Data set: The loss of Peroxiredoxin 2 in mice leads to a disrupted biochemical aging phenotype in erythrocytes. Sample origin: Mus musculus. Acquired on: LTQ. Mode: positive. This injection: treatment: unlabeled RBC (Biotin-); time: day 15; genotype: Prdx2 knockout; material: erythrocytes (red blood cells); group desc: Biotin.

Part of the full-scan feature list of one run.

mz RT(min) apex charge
800.6 5.22 2.5e4 -
428.9 5.22 1.9e4 -
615.1 5.22 1.9e4 -
413.2 5.23 8.0e4 -
613.1 5.23 3.8e4 -
556.1 5.23 2.5e4 -
552.0 5.23 2.4e4 -
219.2 5.23 2.1e4 -
552.9 5.23 1.6e4 -
476.1 5.23 1.1e4 -
265.2 5.23 3.5e4 -
187.1 5.23 3.3e4 -
714.5 5.23 2.3e4 -
525.4 5.23 2.3e4 -
176.2 5.23 2.1e4 -
577.3 5.23 1.8e4 -
559.3 5.23 1.6e4 -
519.7 5.23 1.4e4 -
116.2 5.23 1.4e4 -
291.3 5.24 8.3e4 -
358.1 5.24 8.2e4 -
258.1 5.24 7.1e4 -
242.6 5.24 6.5e4 -
478.1 5.24 3.5e4 -
263.2 5.24 2.4e4 -
459.4 5.24 1.9e4 -
637.2 5.24 1.6e4 -
194.1 5.24 1.5e4 -
365.3 5.25 8.1e4 -
449.6 5.25 4.4e4 -
596.2 5.25 3.5e4 -
674.1 5.25 3.1e4 -
311.5 5.25 2.8e4 -
595.2 5.25 2.5e4 -
477.6 5.25 7.1e4 -
366.3 5.25 6.9e4 -
284.2 5.25 3.5e4 -
777.7 5.25 3.4e4 -
212.3 5.25 2.9e4 -
865.4 5.25 2.6e4 -
